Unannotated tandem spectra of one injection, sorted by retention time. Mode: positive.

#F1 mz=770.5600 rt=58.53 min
mz: [629.618,710.596,711.556,184.032,726.551,628.793,727.568,630.269,709.582]
intensity: [100.0,39.7,22.7,19.8,7.9,7.3,5.2,4.1,3.3]

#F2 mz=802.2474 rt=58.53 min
mz: [183.964,758.541,759.567,677.567,678.565,418.317,184.978,784.711,660.608,661.580,783.728,742.662,679.608,743.611]
intensity: [100.0,49.4,45.7,23.3,17.7,15.6,12.4,11.9,11.4,11.1,7.2,6.7,5.3,4.6]

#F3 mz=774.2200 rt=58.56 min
mz: [237.034,183.986,371.061,355.013,311.048,731.513,632.592,650.659,206.994,429.080,459.109,385.093,633.590,184.972]
intensity: [100.0,36.9,21.4,15.9,15.6,11.4,11.2,7.6,7.6,7.4,7.0,6.4,4.6,4.1]

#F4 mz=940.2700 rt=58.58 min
mz: [374.190,880.836,922.856,446.421,583.718,282.090,858.491,373.124,447.165,357.093,559.721,431.140,921.606,359.144]
intensity: [100.0,98.9,88.6,85.6,80.3,72.3,70.5,67.6,67.1,60.7,58.6,53.7,46.9,46.4]

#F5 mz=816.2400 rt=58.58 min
mz: [184.073,185.077,186.078,125.000]
intensity: [100.0,21.8,15.0,3.4]

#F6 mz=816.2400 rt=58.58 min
mz: [184.018,757.578,631.597,184.989,797.718,798.726,186.013,675.556,773.589,630.606,772.599,756.642,674.763,629.601]
intensity: [100.0,43.6,41.4,27.6,22.3,14.9,14.9,14.0,14.0,11.6,7.3,5.8,5.4,4.9]

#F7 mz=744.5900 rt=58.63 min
mz: [603.554,183.997,684.543,685.540,504.357,489.085,604.255]
intensity: [100.0,83.5,28.8,23.0,6.3,4.3,3.0]

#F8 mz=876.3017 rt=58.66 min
mz: [817.619,858.689,857.666,816.652,371.123,355.087,429.158,815.668,445.081,798.641,799.665,184.078,577.377,519.147]
intensity: [100.0,46.3,45.4,40.4,37.5,25.8,20.4,20.0,19.9,16.9,13.6,13.4,10.9,10.2]

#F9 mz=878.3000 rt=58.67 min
mz: [818.656,819.666,859.620,860.571,478.398,815.158,817.777,184.010,447.171,534.290,371.062,801.550,355.061,445.100]
intensity: [100.0,58.7,49.7,47.7,39.9,35.7,31.8,31.3,29.2,28.5,26.3,22.8,21.5,20.1]

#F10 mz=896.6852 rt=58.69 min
mz: [711.646,838.759,878.892,837.604,836.664,314.055,878.218,612.317,702.590,861.096,809.681,879.767,755.541,815.771]
intensity: [100.0,57.4,46.3,37.1,18.8,17.3,14.9,14.6,10.9,9.7,8.6,8.1,7.3,7.1]

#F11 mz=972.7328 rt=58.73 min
mz: [954.810,630.648,955.689,789.904,648.654,913.657,810.789,518.408,831.913,773.724,747.651]
intensity: [100.0,16.3,8.0,5.9,4.5,4.4,3.9,3.3,3.3,3.0,3.0]

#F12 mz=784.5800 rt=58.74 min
mz: [725.596,601.576,724.876,184.036,643.651]
intensity: [100.0,14.6,13.7,7.0,6.0]

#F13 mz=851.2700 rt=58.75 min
mz: [184.073,185.077,125.000]
intensity: [100.0,9.2,6.8]

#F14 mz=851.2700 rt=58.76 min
mz: [791.592,792.601,183.979,373.073,372.094,447.071,371.101,769.654,446.110,357.025,355.030,356.093,445.228,448.155]
intensity: [100.0,68.7,43.9,25.5,24.3,20.4,20.1,19.4,18.0,17.2,15.3,13.6,13.2,13.0]

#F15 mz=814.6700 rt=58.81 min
mz: [184.019,629.604,185.026,796.841,186.033,771.523,628.725,630.348,673.628,755.557]
intensity: [100.0,71.5,32.7,22.0,12.8,6.5,4.8,3.6,3.5,3.2]

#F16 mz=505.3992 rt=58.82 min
mz: [447.288,109.102,184.074,95.086,123.117,149.045,109.030,179.977,174.126,238.728,132.010,314.913,97.102,169.854]
intensity: [100.0,74.5,65.3,57.3,50.6,50.5,49.7,46.8,45.6,45.4,44.9,44.3,43.0,35.0]

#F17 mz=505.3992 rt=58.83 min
mz: [487.491,447.368,283.130,460.451,281.172,417.153,488.429,282.107,489.169,497.185,445.447,442.358,486.675,469.569]
intensity: [100.0,39.2,29.4,24.2,21.7,19.1,18.2,17.7,16.0,15.1,13.3,12.8,12.0,11.8]

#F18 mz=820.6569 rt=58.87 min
mz: [760.605,679.597,761.597,183.989,762.647,777.554,776.563,678.592,820.654,759.583,802.599,635.627,697.607,637.573]
intensity: [100.0,91.6,66.0,64.4,48.1,30.4,25.1,19.4,11.6,9.9,9.4,7.6,3.5,3.2]

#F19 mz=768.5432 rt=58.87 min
mz: [627.565,709.496,725.515,628.320]
intensity: [100.0,94.5,18.8,3.6]

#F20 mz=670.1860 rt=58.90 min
mz: [359.029,341.018,355.070,221.085,149.045,225.043,285.010,429.089,239.095,299.062,400.985,281.052,167.055,418.996]
intensity: [100.0,68.5,49.2,36.5,32.4,27.7,26.5,22.1,16.3,14.4,12.0,11.6,6.8,6.3]

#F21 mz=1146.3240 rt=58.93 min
mz: [1112.402,355.067,429.111,1111.640,430.125,503.052,356.071,445.287,281.008,341.074,1110.509,504.212,371.190,266.985]
intensity: [100.0,36.2,31.2,27.1,21.3,15.9,13.8,11.7,11.4,10.9,8.9,8.5,7.1,5.9]

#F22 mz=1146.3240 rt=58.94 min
mz: [1111.221,429.085,355.084,503.129,341.011,1110.176,281.062,371.158,445.163,1095.308,577.189,325.050,266.919]
intensity: [100.0,42.7,36.0,17.9,11.5,11.3,11.3,9.2,7.2,5.6,5.2,4.0,3.7]

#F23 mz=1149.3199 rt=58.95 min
mz: [1114.174,429.108,355.088,430.117,357.116,356.137,504.179,431.088,281.049,1098.292,343.089,341.026,505.114,447.141]
intensity: [100.0,16.6,15.0,11.6,9.4,9.1,8.9,8.0,7.8,7.3,5.6,5.4,5.4,4.7]

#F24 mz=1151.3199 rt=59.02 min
mz: [1116.351,1115.648,357.049,431.132,356.144,432.231,430.095,355.040,1114.712,358.163,429.116,433.135,506.114,359.139]
intensity: [100.0,24.0,17.4,14.8,13.5,13.4,12.1,9.0,8.5,7.8,7.0,6.2,5.9,4.6]

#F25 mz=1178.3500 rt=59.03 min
mz: [431.225,430.119,355.138,1115.442,432.206,357.161,283.137,341.100,371.195,505.139,429.200,888.298,503.273,448.233]
intensity: [100.0,94.6,89.0,75.0,55.2,52.5,46.0,44.2,42.9,41.6,37.7,36.7,32.6,31.3]

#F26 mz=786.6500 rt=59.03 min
mz: [184.039,727.569,726.603,768.729,185.044]
intensity: [100.0,26.1,13.4,11.7,9.6]

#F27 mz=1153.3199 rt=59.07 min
mz: [1153.335,1118.250,431.200,1116.845,357.078]
intensity: [100.0,4.4,0.7,0.7,0.5]

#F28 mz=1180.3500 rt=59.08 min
mz: [432.088,357.159,431.019,283.100,429.147,507.180,448.047,281.091,1117.138,358.072,327.091,506.182,798.574,447.123]
intensity: [100.0,59.6,48.4,46.6,45.2,42.9,32.5,30.6,28.9,26.4,25.5,25.3,24.9,24.7]

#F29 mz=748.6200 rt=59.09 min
mz: [183.995,184.993,624.602,607.547,185.964,364.241,385.216]
intensity: [100.0,21.6,16.7,11.4,6.8,6.7,3.0]

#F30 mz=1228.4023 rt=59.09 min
mz: [1198.289,1211.083,977.075,1035.175,896.753,1185.016,1017.889,646.684,947.042,842.454,572.687,626.169,881.709,763.298]
intensity: [100.0,34.8,34.1,30.6,30.1,28.2,27.9,25.7,25.4,23.4,21.6,21.4,19.8,19.3]

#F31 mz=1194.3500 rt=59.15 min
mz: [1176.672,818.566,1148.581,801.807,1178.234,453.133,1039.063,1136.861,1010.075,725.601,372.195,810.227,688.458,1175.666]
intensity: [100.0,40.6,38.1,37.9,33.9,31.3,30.5,28.8,28.0,27.8,27.7,26.5,25.7,25.1]

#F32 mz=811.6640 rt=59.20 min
mz: [184.031,793.717,752.590,751.591,628.568]
intensity: [100.0,20.6,20.4,17.2,3.4]

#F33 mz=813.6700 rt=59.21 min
mz: [183.980,753.580,184.964,794.712,795.685,754.547,628.637,629.550]
intensity: [100.0,20.2,15.4,14.4,10.4,5.8,3.6,3.1]

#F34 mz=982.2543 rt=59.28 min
mz: [371.162,355.061,446.237,281.069,445.175,429.180,372.150,341.048,430.263,356.207,342.094,267.130,519.327,282.138]
intensity: [100.0,69.4,67.4,49.8,41.5,40.4,38.2,37.8,35.6,35.1,34.3,27.1,18.4,16.7]

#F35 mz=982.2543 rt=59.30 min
mz: [371.112,445.167,355.075,281.097,340.996,429.146,503.192,267.076,519.241,297.043,325.023,251.051,249.022,415.101]
intensity: [100.0,86.3,83.6,75.0,55.0,48.3,22.1,19.4,17.6,15.1,10.8,8.6,6.6,5.7]

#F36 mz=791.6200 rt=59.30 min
mz: [184.073,185.077,186.078,125.000]
intensity: [100.0,31.2,22.0,3.1]

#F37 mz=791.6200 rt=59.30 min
mz: [183.982,184.971,186.003,748.528,791.611,650.543,747.659,732.574,187.017]
intensity: [100.0,33.3,22.9,17.4,14.4,12.6,4.5,3.5,3.3]

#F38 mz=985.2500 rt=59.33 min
mz: [357.128,373.267,343.102,445.298,372.223,356.155,371.153,281.068,283.023,341.146,966.969,355.167,374.177,446.154]
intensity: [100.0,70.6,55.9,52.6,52.0,48.7,48.2,46.6,45.2,45.0,44.6,43.3,40.0,39.2]

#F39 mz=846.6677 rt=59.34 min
mz: [661.639,705.610,787.655,183.966,828.666,786.697,803.682,788.706,783.901,564.306,660.595,801.863,478.458,605.687]
intensity: [100.0,95.8,69.1,31.5,29.8,19.0,18.5,17.7,8.7,7.6,7.2,7.1,6.8,6.7]

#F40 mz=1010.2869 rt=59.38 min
mz: [955.524,992.894,899.690,956.458,974.879,951.917,547.474,325.959,994.032,712.472,825.570,355.110,341.040,771.135]
intensity: [100.0,11.5,8.6,7.0,6.5,6.0,5.1,4.9,4.7,4.5,4.4,4.4,4.2,3.9]

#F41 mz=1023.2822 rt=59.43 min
mz: [1005.054,1005.999,963.988,963.051,811.801,504.245,446.442,923.892,934.821,694.498,961.891,767.827,417.315,560.422]
intensity: [100.0,92.0,62.4,56.9,54.9,41.4,41.0,38.2,38.2,37.0,36.4,36.3,36.3,36.2]

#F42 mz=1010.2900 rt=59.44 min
mz: [992.878,991.975,281.074,371.070,803.182,966.850,429.281,445.232,727.882,767.713,667.289,713.198,905.848,950.962]
intensity: [100.0,99.1,66.6,65.1,56.0,53.9,52.7,51.9,44.3,44.1,41.1,38.1,36.6,34.5]

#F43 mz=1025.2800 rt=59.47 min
mz: [1008.063,1006.969,415.270,503.343,355.178,789.813,796.847,475.294,768.601,966.777,339.292,892.767,1009.260,711.967]
intensity: [100.0,94.6,29.9,29.2,26.8,24.4,24.2,22.4,19.4,18.1,16.4,15.8,15.1,14.0]

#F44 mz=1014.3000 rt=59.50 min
mz: [965.330,979.306,505.157,503.242,431.204,281.023,355.083,964.282,429.242,356.108,357.151,504.142,282.058,371.167]
intensity: [100.0,39.5,38.5,28.3,27.9,26.9,25.4,25.0,24.6,17.8,17.4,16.7,13.2,10.7]

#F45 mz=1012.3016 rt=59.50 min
mz: [964.343,429.170,504.140,355.180,430.155,281.038,503.181,978.487,963.644,957.650,372.176,954.864,965.026,371.207]
intensity: [100.0,92.3,85.0,68.7,59.4,50.0,47.9,44.8,34.5,32.7,24.8,21.0,17.9,17.7]

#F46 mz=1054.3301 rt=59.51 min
mz: [743.433,1037.983,355.121,1036.940,481.172,671.665,719.502,1019.482,601.613,430.159,429.239,890.167,612.758,448.256]
intensity: [100.0,89.9,62.2,49.2,37.3,36.6,36.3,35.5,34.5,31.9,31.6,29.9,28.7,28.6]

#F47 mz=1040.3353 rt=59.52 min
mz: [429.082,503.163,355.104,963.300,280.979,977.216,371.073,340.992,445.071,267.018,519.178,325.133,962.442,249.113]
intensity: [100.0,76.2,52.2,38.0,34.3,24.9,23.2,21.2,18.3,12.7,8.8,7.6,6.8,5.3]

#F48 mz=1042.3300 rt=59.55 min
mz: [965.176,355.110,505.139,431.085,979.340,504.222,503.195,429.077,430.144,357.008,281.057,343.040,371.142,341.060]
intensity: [100.0,94.9,73.7,73.5,61.4,58.8,50.8,50.6,50.6,49.3,41.4,33.3,30.6,28.4]

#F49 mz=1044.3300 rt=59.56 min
mz: [431.162,967.092,357.193,981.393,430.066,505.157,283.081,343.141,432.193,281.235,267.997,504.367,356.132,355.196]
intensity: [100.0,67.1,60.7,57.3,57.2,54.7,48.0,39.5,31.1,29.7,28.5,27.5,27.3,26.9]

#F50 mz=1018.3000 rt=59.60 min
mz: [1018.310,969.243]
intensity: [100.0,1.1]

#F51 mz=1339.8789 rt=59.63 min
mz: [1321.837,1136.618,915.614,1184.117,1280.119,1177.699,1083.655,1153.202,786.220,615.003,734.689,1209.901,1310.235,776.775]
intensity: [100.0,66.4,50.5,42.0,41.4,34.0,33.6,32.2,29.6,28.7,28.5,28.0,26.3,26.1]

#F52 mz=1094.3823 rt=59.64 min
mz: [1076.176,1077.088,1035.953,628.554,824.957,810.252,625.525,451.340,995.167,651.907,743.433,770.042,809.406,575.566]
intensity: [100.0,83.0,70.4,64.7,61.0,54.2,52.4,51.8,47.3,40.6,39.3,37.8,36.3,31.9]

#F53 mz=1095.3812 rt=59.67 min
mz: [889.667,1036.823,787.255,1077.958,493.548,489.346,728.390,1078.909,673.288,700.969,843.704,836.961,958.715,503.192]
intensity: [100.0,99.3,95.4,88.2,76.9,75.7,71.0,64.3,62.3,59.8,59.4,58.3,58.1,51.8]

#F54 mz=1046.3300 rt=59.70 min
mz: [969.292,357.089,505.260,983.475,431.123,506.223,357.969,432.171,507.112,282.072,430.233,448.284,285.226,987.092]
intensity: [100.0,64.7,52.4,48.8,44.0,35.1,34.0,31.7,27.9,27.8,27.5,24.6,23.3,16.1]

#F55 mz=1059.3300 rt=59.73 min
mz: [1041.164,577.657,876.746,252.039,790.927,741.230,729.505,355.202,438.690,551.721,995.894,490.403,638.673,980.151]
intensity: [100.0,75.7,61.7,59.2,47.5,46.0,44.7,43.2,41.1,40.7,35.4,35.0,34.8,33.7]

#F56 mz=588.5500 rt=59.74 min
mz: [262.253,280.262,250.253]
intensity: [100.0,13.8,11.2]

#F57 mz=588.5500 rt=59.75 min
mz: [553.553,570.622,262.270,571.593,314.290,315.295,313.279,558.677,552.728,326.370,551.626]
intensity: [100.0,85.6,52.0,50.6,46.2,27.6,26.3,10.0,4.0,3.9,3.8]

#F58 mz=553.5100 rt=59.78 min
mz: [239.192,240.178,241.189,123.054,222.184,137.062,221.222,165.130,124.074,125.081,151.092,138.071,139.134,152.084]
intensity: [100.0,93.4,15.0,13.8,11.3,10.1,6.9,6.0,5.9,5.3,5.1,4.9,4.3,4.0]

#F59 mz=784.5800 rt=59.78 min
mz: [725.601,601.596,724.881,643.657,184.080]
intensity: [100.0,13.9,12.8,4.2,3.2]

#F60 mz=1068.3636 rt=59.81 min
mz: [1051.151,1050.005,785.550,861.112,1012.753,784.333,1005.418,863.943,1009.119,401.051,811.687,789.457,810.705,1034.809]
intensity: [100.0,69.0,29.1,25.3,24.5,24.4,24.0,21.5,20.3,16.7,16.5,15.9,15.5,15.0]

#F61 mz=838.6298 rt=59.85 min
mz: [184.021,653.600,778.615,780.669,779.592,654.708]
intensity: [100.0,60.4,16.1,8.7,7.3,3.1]

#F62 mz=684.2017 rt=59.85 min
mz: [359.029,341.018,355.070,221.084,149.045,225.043,429.089,285.010,239.095,299.062,281.051,400.985,418.996,167.055]
intensity: [100.0,72.6,57.2,39.6,34.9,33.5,28.7,26.6,18.0,17.1,14.3,13.3,6.9,6.7]

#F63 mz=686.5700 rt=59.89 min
mz: [431.088,361.027,357.068,359.029,355.071,343.016,221.085,341.019,360.030,429.090,430.090,356.071,149.045,225.043]
intensity: [100.0,78.2,71.2,68.2,60.9,54.6,50.8,48.7,44.7,44.7,40.3,39.9,36.3,34.3]

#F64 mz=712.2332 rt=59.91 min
mz: [266.284,294.315,439.303,551.502,599.723,309.159,359.030,134.116,409.446,312.942]
intensity: [100.0,50.1,8.5,4.4,3.9,3.7,3.6,3.1,3.1,3.0]

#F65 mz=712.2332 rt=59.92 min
mz: [266.318,294.269,593.282,439.389,429.155,551.573,695.459,694.835,592.589,355.178,281.125,666.696,651.475,503.141]
intensity: [100.0,85.6,61.9,56.2,45.2,42.3,21.9,17.5,13.7,13.4,13.3,11.7,10.4,10.3]

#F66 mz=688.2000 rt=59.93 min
mz: [361.026,357.068,431.087,343.016,433.085,432.087,363.024,362.026,221.084,149.045,359.060,359.036,358.068,360.029]
intensity: [100.0,77.7,69.8,67.7,55.0,42.4,41.7,38.7,37.4,36.8,34.7,34.4,34.1,33.7]

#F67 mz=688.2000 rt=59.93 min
mz: [431.131,433.093,432.097,430.167,357.068,343.037,429.160,359.059,356.082,358.080,342.161,341.176,671.623,344.045]
intensity: [100.0,83.0,60.2,26.6,19.6,15.7,14.8,9.8,8.3,8.2,7.9,7.1,6.8,6.8]

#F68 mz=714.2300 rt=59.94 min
mz: [595.168,697.581,294.318,696.715,654.324,295.323,695.814,429.192,431.177,311.114,355.134,651.530,655.438,615.557]
intensity: [100.0,85.8,61.6,59.0,54.8,52.8,50.5,47.8,46.3,34.3,33.8,32.4,28.0,25.0]

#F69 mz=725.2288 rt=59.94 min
mz: [601.556,364.217,681.517,365.207,682.575,666.588,600.645,707.551,680.348,361.278,627.483,362.261,579.506,706.632]
intensity: [100.0,40.1,32.3,24.1,22.5,16.1,16.1,13.2,13.0,11.5,11.4,10.9,9.7,8.2]

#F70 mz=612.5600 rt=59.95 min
mz: [357.068,355.070,356.070,221.084,149.045,285.009,239.095,281.052,299.062,417.035,287.007,313.273,339.289,223.081]
intensity: [100.0,63.9,38.1,28.4,19.3,16.3,12.4,12.1,12.0,11.7,11.6,11.5,11.0,10.6]

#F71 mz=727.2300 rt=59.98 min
mz: [683.527,684.563,365.340,602.665,552.568,414.325,364.407,709.655,682.548,708.637,668.598,586.654,607.814,629.645]
intensity: [100.0,67.8,40.9,40.0,33.1,32.0,29.1,27.2,26.9,19.1,14.2,12.4,12.2,12.1]

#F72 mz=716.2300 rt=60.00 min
mz: [378.313,575.590,184.036,698.567,339.345,364.273,697.800,653.574,699.350,609.547,656.563,283.311,310.379,311.202]
intensity: [100.0,71.7,38.8,26.8,26.4,25.7,18.4,17.4,10.6,9.8,9.1,8.7,8.4,7.8]

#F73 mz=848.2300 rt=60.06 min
mz: [237.013,311.050,355.036,707.633,371.091,184.011,445.119,207.007,459.127,429.143,519.091,789.580,503.157,385.151]
intensity: [100.0,16.7,14.3,12.8,11.2,10.8,9.9,7.4,7.2,7.0,5.7,5.4,5.1,5.0]

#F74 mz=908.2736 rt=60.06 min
mz: [285.009,355.069,299.062,359.028,281.051,341.018,149.045,225.042,305.982,223.063,184.072,266.999,303.985,221.084]
intensity: [100.0,81.6,72.2,65.9,48.9,45.0,43.9,31.9,17.7,16.3,15.6,12.6,11.0,10.2]

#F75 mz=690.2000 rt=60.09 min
mz: [363.024,361.027,362.027,345.014,359.065,343.016,357.068,344.016,433.084,223.080,149.045,151.042,358.067,364.024]
intensity: [100.0,89.3,68.4,67.0,65.4,55.7,52.8,48.8,48.4,46.9,46.6,39.9,35.4,35.0]

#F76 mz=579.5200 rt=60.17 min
mz: [266.217,265.215,239.161,240.161,267.192,322.240,248.177,314.245,247.174,321.188,315.256,505.552,241.167,135.089]
intensity: [100.0,70.9,44.6,40.3,33.3,25.3,24.4,18.9,16.5,12.8,11.6,11.3,11.2,10.6]

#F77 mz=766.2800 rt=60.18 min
mz: [586.601,264.232,604.665,588.651,184.021,625.562,184.992,574.674,406.378,587.256,185.980]
intensity: [100.0,61.7,30.5,15.9,15.1,5.1,4.9,4.6,4.3,4.2,4.0]

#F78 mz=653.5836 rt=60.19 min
mz: [356.250,380.254,576.540,355.256,379.261,548.495,408.370,407.308,636.532,635.462,382.257,264.202,263.154,381.315]
intensity: [100.0,91.6,88.5,74.8,69.2,59.1,37.6,28.3,24.1,21.4,11.6,11.2,11.1,10.7]

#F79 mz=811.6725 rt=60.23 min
mz: [184.045,627.560,794.735,753.583,752.599,185.064,628.673]
intensity: [100.0,54.1,36.5,28.3,21.4,10.6,4.1]

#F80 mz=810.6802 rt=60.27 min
mz: [184.073,146.982,627.531,605.550,264.269,751.521]
intensity: [100.0,43.4,29.4,17.8,11.4,7.5]

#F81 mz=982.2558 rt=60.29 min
mz: [445.120,371.118,355.072,429.032,340.974,280.972,519.093,433.238,266.939,431.266,503.099,297.070,415.108,593.228]
intensity: [100.0,91.8,74.3,56.6,53.9,52.8,27.8,25.0,22.1,16.6,14.9,11.5,10.6,8.2]

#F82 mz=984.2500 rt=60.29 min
mz: [371.108,355.173,445.202,447.137,356.109,341.047,373.182,357.114,446.161,266.994,281.022,430.149,431.168,283.097]
intensity: [100.0,80.8,58.3,56.2,52.8,42.4,42.3,42.1,40.6,38.3,34.6,31.5,28.8,28.6]

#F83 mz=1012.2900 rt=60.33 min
mz: [963.333,445.199,429.054,447.227,373.353,341.033,372.157,371.055,281.159,521.431,355.055,283.160,503.216,415.258]
intensity: [100.0,87.2,64.2,63.6,59.4,55.1,52.6,49.9,47.6,44.0,44.0,43.7,42.3,38.9]

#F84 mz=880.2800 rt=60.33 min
mz: [237.079,238.080,239.076,311.098,163.061,223.063]
intensity: [100.0,24.4,20.3,5.7,4.4,3.0]

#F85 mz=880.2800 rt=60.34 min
mz: [831.267,237.075,830.420,238.043,239.057]
intensity: [100.0,10.9,10.0,3.6,3.4]

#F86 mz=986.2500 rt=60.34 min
mz: [371.103,373.135,431.094,283.036,372.192,356.107,447.112,357.049,355.059,429.100,445.181,342.971,266.982,448.182]
intensity: [100.0,91.0,79.7,76.5,75.2,65.9,64.7,63.9,63.5,60.8,59.3,58.8,56.9,54.1]

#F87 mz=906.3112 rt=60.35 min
mz: [829.175,429.085,355.085,887.733,237.058,504.329,340.947,506.313,727.072,843.830,507.532,888.789,824.639,869.590]
intensity: [100.0,33.4,21.5,11.8,10.8,10.8,10.2,8.6,8.3,8.0,7.8,7.7,7.6,7.0]

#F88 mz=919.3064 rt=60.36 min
mz: [901.512,837.854,859.574,858.794,757.544,883.995,834.819,860.773,711.332,902.755,668.522,783.711,576.862,659.764]
intensity: [100.0,47.5,45.9,40.9,34.0,28.9,27.2,22.2,19.5,18.5,17.8,17.5,16.3,15.9]

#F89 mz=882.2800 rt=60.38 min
mz: [237.079,239.076,238.079,240.078,163.060,313.095,311.097,241.072,223.063,312.097]
intensity: [100.0,58.0,45.8,10.9,6.1,5.5,4.5,4.0,3.3,3.0]

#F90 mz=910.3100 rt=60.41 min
mz: [649.642,833.232,305.925,850.606,650.610,892.680,283.048,891.636,831.991,626.470,371.107,358.029,446.235,504.492]
intensity: [100.0,89.5,52.8,50.4,32.2,31.7,21.3,18.8,16.5,16.0,14.2,11.5,11.2,10.9]

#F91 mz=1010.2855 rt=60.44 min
mz: [429.357,371.113,341.043,267.030,356.207,281.111,355.251,445.048,342.035,520.422,281.996,965.860,416.047,446.175]
intensity: [100.0,95.5,72.5,72.2,69.8,62.0,49.7,43.1,36.9,32.0,31.3,29.2,29.0,27.1]

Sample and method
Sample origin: Mus musculus
Mass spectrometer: LTQ Orbitrap Velos
Material: lung
Method: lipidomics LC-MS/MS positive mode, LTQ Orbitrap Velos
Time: 7 days
Data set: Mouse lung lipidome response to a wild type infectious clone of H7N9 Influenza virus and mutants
